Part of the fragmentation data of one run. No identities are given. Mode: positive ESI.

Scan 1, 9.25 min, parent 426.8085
90.979 | 100
226.948 | 87
425.224 | 43
379.300 | 38
423.246 | 38
185.013 | 35
223.100 | 34
123.042 | 33
209.080 | 32
225.079 | 30
291.059 | 29
174.006 | 25
296.161 | 25
170.057 | 24
424.946 | 24
184.888 | 23
240.153 | 21
163.010 | 21
217.052 | 21
358.218 | 21
191.006 | 19
267.127 | 18
313.753 | 18
336.323 | 18
372.151 | 18
337.898 | 17
179.109 | 17
233.029 | 17
359.196 | 17
425.063 | 17
119.086 | 16
210.080 | 16
260.118 | 16
205.122 | 14
242.849 | 14
252.884 | 14

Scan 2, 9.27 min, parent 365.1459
226.954 | 100
184.890 | 54
170.030 | 29
158.956 | 24
90.972 | 20
292.125 | 18
227.964 | 18
126.974 | 17
253.933 | 16
168.046 | 15
229.003 | 15
273.936 | 14
322.191 | 14
99.048 | 13
237.071 | 13
362.701 | 13
219.164 | 12
123.043 | 11
171.083 | 11
228.957 | 11
320.851 | 11
261.166 | 11
195.966 | 10
233.026 | 10
363.300 | 10
162.998 | 9
163.073 | 9
164.927 | 9
295.105 | 9

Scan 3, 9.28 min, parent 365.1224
90.976 | 100
158.962 | 78
226.951 | 70
162.998 | 25
194.090 | 21
251.034 | 20
318.156 | 20
363.180 | 20
298.920 | 19
321.204 | 17
252.879 | 16
108.985 | 16
252.843 | 15
297.128 | 15
275.124 | 14
216.093 | 13
363.215 | 13
181.080 | 13
179.110 | 12
184.892 | 12
265.145 | 12
267.976 | 12
216.923 | 10
253.101 | 10
363.252 | 10

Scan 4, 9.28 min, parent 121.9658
121.966 | 100
95.059 | 31
94.064 | 24
83.060 | 22
82.064 | 21

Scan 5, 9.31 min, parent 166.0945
166.098 | 100
124.087 | 96
125.083 | 13
107.060 | 5
83.060 | 4
84.044 | 3
148.088 | 3
150.070 | 3
106.976 | 2
81.043 | 2
149.114 | 2
102.054 | 1
80.942 | 1
126.082 | 1

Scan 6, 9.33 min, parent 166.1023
124.087 | 100
148.089 | 9
125.072 | 8
123.092 | 4
107.060 | 3
84.043 | 3
107.038 | 3
109.100 | 3
149.067 | 2
149.101 | 2
81.043 | 2
85.043 | 2
150.013 | 2
135.065 | 2
97.076 | 1
126.086 | 1
154.983 | 1

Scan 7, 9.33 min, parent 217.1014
217.105 | 100
80.947 | 13
90.975 | 11
90.958 | 6
200.089 | 6
82.938 | 5
134.098 | 4
121.063 | 4
134.066 | 4
160.087 | 3
158.963 | 3
159.091 | 3

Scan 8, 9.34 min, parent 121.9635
121.967 | 100
103.951 | 15

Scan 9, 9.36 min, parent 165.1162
124.087 | 100
165.114 | 48
148.086 | 18
125.089 | 9
83.063 | 8
123.093 | 6
125.072 | 4
132.071 | 4
99.065 | 4
82.065 | 3
107.064 | 3
123.154 | 3
149.090 | 3

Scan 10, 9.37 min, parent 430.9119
226.951 | 100
429.290 | 35
90.977 | 26
158.962 | 19
428.305 | 11
165.927 | 9
195.964 | 9
299.126 | 8
384.140 | 8
222.979 | 8
365.160 | 8
257.074 | 7
205.064 | 7
356.143 | 7
100.112 | 7
252.882 | 7
371.257 | 6
412.309 | 6
203.044 | 6
244.839 | 6
375.240 | 6
184.891 | 5
213.062 | 5
227.957 | 5
199.147 | 5
227.926 | 5
237.976 | 5
301.082 | 5
362.940 | 5
366.133 | 5
428.991 | 5
429.191 | 5
233.027 | 5
259.013 | 5
305.056 | 5
428.813 | 5

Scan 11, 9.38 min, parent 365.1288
226.953 | 100
158.963 | 81
90.976 | 62
363.143 | 34
252.880 | 32
162.997 | 20
198.924 | 20
184.891 | 16
191.017 | 15
277.185 | 14
243.099 | 14
327.123 | 13
137.058 | 13
295.126 | 13
91.977 | 12
182.898 | 12
307.226 | 11
351.231 | 11
168.036 | 11
228.962 | 11
176.031 | 10
305.174 | 10
206.894 | 10
194.961 | 9
229.006 | 9
230.990 | 9
307.032 | 8
184.993 | 8
185.887 | 8
251.089 | 8
320.954 | 8
363.213 | 8
171.083 | 7
363.273 | 7

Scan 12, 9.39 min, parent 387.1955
387.198 | 100
385.253 | 49
385.186 | 26
341.202 | 22
215.006 | 14
216.912 | 12
184.886 | 11
123.120 | 10
95.057 | 10
238.998 | 10
252.887 | 10
211.087 | 9
255.118 | 9
371.233 | 9
90.978 | 8
203.025 | 8
172.990 | 8
192.017 | 8
249.020 | 8
181.089 | 7
252.798 | 7
342.201 | 7
344.073 | 7
385.131 | 7
169.992 | 7
171.982 | 7
151.014 | 7
215.994 | 7
175.038 | 6
218.870 | 6
170.048 | 6
185.889 | 6
250.878 | 6
170.030 | 5
343.192 | 5
157.022 | 5

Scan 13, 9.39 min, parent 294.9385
90.976 | 100
158.963 | 98
226.952 | 84
293.136 | 19
250.113 | 17
293.165 | 12
152.006 | 12
168.006 | 10
87.977 | 10
87.044 | 9
198.068 | 8
198.125 | 8
158.938 | 8
168.042 | 7
177.091 | 7
254.137 | 7
214.122 | 6
180.105 | 6
293.218 | 6

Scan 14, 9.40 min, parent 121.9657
121.965 | 100
105.069 | 10
95.063 | 9

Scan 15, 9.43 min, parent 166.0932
124.087 | 100
125.082 | 5
107.062 | 4
148.086 | 4
149.081 | 3
108.042 | 2
162.134 | 2
126.018 | 2
150.053 | 2
83.049 | 2
84.043 | 1
123.989 | 1
103.980 | 1

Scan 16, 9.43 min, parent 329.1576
329.158 | 100
90.976 | 38
207.124 | 21
158.962 | 15
283.149 | 15
141.089 | 14
192.915 | 12
95.079 | 10
284.028 | 9
311.301 | 8
184.885 | 8
195.037 | 8
285.137 | 8
105.004 | 7
80.024 | 7
289.180 | 6
148.009 | 6
181.081 | 6
203.093 | 6
287.120 | 6
138.070 | 6
327.138 | 5
327.377 | 5
173.000 | 5
198.074 | 5
191.128 | 5
205.105 | 5

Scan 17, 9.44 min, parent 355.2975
353.198 | 100
90.978 | 89
103.077 | 54
184.887 | 51
167.069 | 48
79.002 | 44
155.966 | 42
241.126 | 42
353.153 | 41
295.149 | 37
109.098 | 35
170.027 | 35
265.153 | 34
327.176 | 34
80.949 | 32
155.022 | 32
217.081 | 32
339.151 | 31
171.017 | 30
212.043 | 30
353.267 | 27
286.988 | 25
82.941 | 24
158.030 | 24
230.013 | 24
297.070 | 24
130.947 | 23
173.090 | 23
242.840 | 23

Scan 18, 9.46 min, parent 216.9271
80.948 | 100
90.975 | 42
147.088 | 20
87.978 | 19
82.947 | 17
175.090 | 17
118.064 | 17
179.962 | 15
134.054 | 13
148.985 | 13
147.994 | 13
158.959 | 12
160.099 | 12
201.104 | 11
161.027 | 9

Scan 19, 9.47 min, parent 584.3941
582.361 | 100
584.402 | 77
582.859 | 63
195.971 | 58
263.963 | 46
235.964 | 43
399.927 | 33
368.953 | 21
159.138 | 20
581.284 | 20
81.032 | 20
153.978 | 20
215.166 | 20
169.050 | 18
494.908 | 17
574.056 | 17
101.076 | 16
467.910 | 16
535.922 | 16
582.261 | 16
81.068 | 15
572.404 | 15
285.943 | 14
296.903 | 14
421.923 | 14
580.910 | 14
99.078 | 14
243.244 | 14
248.853 | 14
267.194 | 14
128.075 | 14
152.966 | 14
271.976 | 14
559.877 | 14
385.213 | 13
540.767 | 13

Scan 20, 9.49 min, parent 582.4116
87.044 | 100
195.972 | 95
580.434 | 84
217.952 | 79
302.014 | 71
331.949 | 70
415.248 | 68
158.967 | 66
580.298 | 64
311.117 | 57
337.108 | 57
381.202 | 57
401.947 | 55
429.735 | 55
570.333 | 55
306.272 | 54
536.924 | 54
579.024 | 54
229.053 | 52
414.021 | 52
486.867 | 52
90.978 | 50
216.933 | 50
253.082 | 48
369.968 | 48
399.942 | 48
579.316 | 48
85.095 | 46
206.141 | 46
211.048 | 46
580.381 | 46
157.122 | 45
193.086 | 45
312.833 | 45
368.964 | 45
469.875 | 45

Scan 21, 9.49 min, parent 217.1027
217.104 | 100
90.979 | 12
80.948 | 11
190.138 | 6
159.002 | 4
198.099 | 4
176.085 | 3
87.979 | 3
170.964 | 3
200.087 | 3
82.947 | 2

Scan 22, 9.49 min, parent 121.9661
121.964 | 100
82.066 | 6
105.067 | 6

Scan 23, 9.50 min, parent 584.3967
582.367 | 100
582.871 | 78
584.400 | 75
263.956 | 46
494.903 | 24
368.954 | 21
331.944 | 19
213.978 | 17
581.373 | 16
195.972 | 14
253.932 | 14
322.225 | 13
554.884 | 13
562.510 | 13
327.147 | 12
426.935 | 12
123.044 | 12
158.959 | 12
535.888 | 12
313.284 | 11
117.092 | 11
235.156 | 11
255.930 | 11
582.485 | 11
235.938 | 11
280.272 | 11
581.321 | 11

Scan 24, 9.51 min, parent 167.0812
124.086 | 100
125.089 | 20
167.081 | 11
150.065 | 4
151.017 | 4
136.092 | 4
148.099 | 4
84.044 | 3
123.099 | 2
126.095 | 2
137.102 | 2
138.102 | 2
152.005 | 2
127.103 | 2
149.077 | 2

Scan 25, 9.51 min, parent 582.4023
195.971 | 100
263.957 | 90
494.897 | 64
221.076 | 36
311.134 | 35
228.959 | 34
235.961 | 34
235.163 | 33
389.273 | 33
140.061 | 32
555.871 | 32
331.948 | 31
386.966 | 30
422.749 | 30
87.049 | 29
331.733 | 29
559.368 | 29
200.127 | 28
308.953 | 28
236.065 | 27
312.919 | 26
203.119 | 25
447.286 | 25
448.899 | 25
559.873 | 24
193.995 | 22
233.029 | 22
279.116 | 22
537.538 | 22
226.948 | 21
310.331 | 21
337.104 | 21
393.170 | 21

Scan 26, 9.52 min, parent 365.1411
365.137 | 100
226.950 | 29
158.964 | 17
90.976 | 17
226.926 | 7
363.294 | 5
184.879 | 4
195.948 | 4
228.040 | 4
123.080 | 4
225.081 | 4
200.126 | 3
363.208 | 3
95.047 | 3
320.861 | 3
228.952 | 3
148.011 | 3
250.880 | 3
307.209 | 3
363.165 | 3
158.940 | 3
162.983 | 3
205.115 | 3
278.175 | 3
324.186 | 3
201.128 | 2
227.041 | 2
298.961 | 2
305.130 | 2
319.178 | 2
217.047 | 2
216.920 | 2

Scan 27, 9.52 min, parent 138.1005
93.044 | 100

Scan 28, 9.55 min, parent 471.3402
200.951 | 100
338.101 | 96
423.172 | 83
427.285 | 83
104.008 | 76
295.897 | 67
374.980 | 65
197.116 | 61
211.090 | 61
238.991 | 61
437.239 | 61
464.880 | 61
469.247 | 61
170.026 | 59
178.047 | 59
267.112 | 59
80.944 | 57
138.030 | 57
237.105 | 57
424.929 | 57
190.023 | 54
401.005 | 54
405.040 | 54
90.976 | 52
327.075 | 52
336.926 | 52
337.102 | 52
211.042 | 50
247.219 | 50
279.192 | 50
343.042 | 50
469.349 | 50
301.154 | 48
158.965 | 46
179.102 | 46
256.011 | 46

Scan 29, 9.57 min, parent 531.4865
531.487 | 100
226.950 | 56
158.964 | 23
90.975 | 10
436.930 | 9
190.905 | 8
529.337 | 8
529.260 | 7
191.014 | 7
230.986 | 7
263.958 | 7
190.021 | 6
335.981 | 6
483.946 | 6
162.962 | 6
298.970 | 6
231.978 | 5
403.906 | 5
185.900 | 5
317.245 | 5
192.905 | 5
407.220 | 5
440.856 | 4
104.008 | 4
414.771 | 4
159.968 | 4
233.029 | 4
228.960 | 4
123.044 | 4
258.906 | 4
460.266 | 4
277.146 | 4
299.038 | 4
315.958 | 4
483.291 | 4
168.036 | 4

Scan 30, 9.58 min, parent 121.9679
121.966 | 100
122.096 | 78
121.085 | 12
120.984 | 11

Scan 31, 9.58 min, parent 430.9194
226.952 | 100
429.281 | 52
90.975 | 23
429.320 | 23
158.965 | 12
226.915 | 11
428.312 | 10
210.890 | 9
227.952 | 9
237.146 | 8
381.219 | 8
303.103 | 8
205.098 | 7
162.993 | 7
265.190 | 7
295.009 | 7
132.990 | 7
387.262 | 7
153.074 | 6
159.962 | 6
315.084 | 6
388.858 | 6
135.001 | 6
190.018 | 6
295.113 | 6
296.944 | 6
428.369 | 6
164.924 | 6
191.019 | 6
363.165 | 6
389.009 | 6
234.025 | 6
165.050 | 5
290.182 | 5
311.285 | 5
345.135 | 5

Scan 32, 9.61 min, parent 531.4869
531.486 | 100
226.950 | 17
90.976 | 6
158.965 | 5
135.001 | 4
190.017 | 3
529.387 | 3
80.947 | 3
184.890 | 3
399.930 | 2
528.411 | 2
436.944 | 2
252.874 | 2
240.986 | 2
149.097 | 1
350.903 | 1
394.970 | 1
231.009 | 1
414.962 | 1
503.472 | 1
258.995 | 1
264.962 | 1
465.952 | 1
107.089 | 1
195.966 | 1
278.034 | 1
298.978 | 1
300.948 | 1
227.958 | 1
281.282 | 1
302.943 | 1
356.955 | 1
439.882 | 1
147.928 | 1
233.031 | 1
316.961 | 1

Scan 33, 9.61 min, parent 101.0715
101.071 | 100
83.088 | 2

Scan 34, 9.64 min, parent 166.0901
124.086 | 100
125.083 | 15
148.086 | 13
107.061 | 7
149.080 | 6
110.087 | 5
120.084 | 3
81.040 | 3
127.048 | 3
84.061 | 2
138.064 | 2
122.082 | 2
98.920 | 2

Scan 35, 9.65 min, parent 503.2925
503.285 | 100
501.372 | 18
501.337 | 16
501.261 | 14
365.154 | 9
233.026 | 9
128.953 | 8
500.372 | 8
457.280 | 7
465.733 | 7
500.317 | 7
169.041 | 7
156.949 | 6
292.868 | 6
258.175 | 6
158.957 | 6
184.882 | 6
118.970 | 6
168.030 | 6
418.343 | 6
90.977 | 5
135.000 | 5
190.028 | 5
237.140 | 5
315.190 | 5
402.848 | 5
478.323 | 5
486.246 | 5
235.056 | 5
448.224 | 5
194.020 | 5
195.109 | 5
237.079 | 5
237.112 | 5
290.929 | 5
339.168 | 5

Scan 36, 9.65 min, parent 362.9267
226.953 | 100
90.977 | 96
158.964 | 61
361.238 | 26
227.964 | 17
361.152 | 17
170.028 | 15
159.009 | 13
168.059 | 11
331.189 | 11
147.094 | 10
235.100 | 9
164.902 | 9
176.978 | 9
173.075 | 8
183.098 | 8
227.029 | 8
301.134 | 8
305.139 | 8
87.976 | 8
287.147 | 7
294.975 | 7
80.938 | 6
216.924 | 6
148.933 | 6
179.065 | 6
236.991 | 5

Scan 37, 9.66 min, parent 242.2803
213.980 | 100
214.958 | 88
212.118 | 69
87.975 | 62
173.988 | 62
214.991 | 62
118.085 | 57
83.089 | 55
192.001 | 55
158.076 | 40
184.980 | 40

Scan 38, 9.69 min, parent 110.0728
110.072 | 100
97.010 | 19
82.938 | 10
83.066 | 9
106.016 | 7
106.006 | 5
93.045 | 5

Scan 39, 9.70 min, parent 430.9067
226.952 | 100
429.283 | 73
90.976 | 38
428.308 | 18
316.965 | 16
158.966 | 15
365.151 | 12
227.953 | 12
315.972 | 12
244.129 | 11
208.889 | 10
104.010 | 9
184.888 | 9
211.036 | 8
295.002 | 8
82.941 | 8
429.190 | 8
170.002 | 7
428.229 | 7
87.976 | 7
195.099 | 7
365.992 | 7
147.014 | 7
170.118 | 7
217.959 | 7
383.049 | 7
154.975 | 6
192.112 | 6
219.059 | 6
383.215 | 6
234.016 | 6
288.112 | 6
363.172 | 6
200.954 | 6
221.074 | 6
295.114 | 6

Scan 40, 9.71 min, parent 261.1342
126.028 | 100
105.006 | 67
191.895 | 50
173.070 | 47
189.090 | 43
125.094 | 42
161.101 | 42
216.038 | 42
91.979 | 33
163.104 | 33
187.082 | 32
203.125 | 32
215.989 | 32
90.970 | 28

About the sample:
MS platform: impact
Run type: blank
Method: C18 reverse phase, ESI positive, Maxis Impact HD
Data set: Malawi Legume Study
Accession: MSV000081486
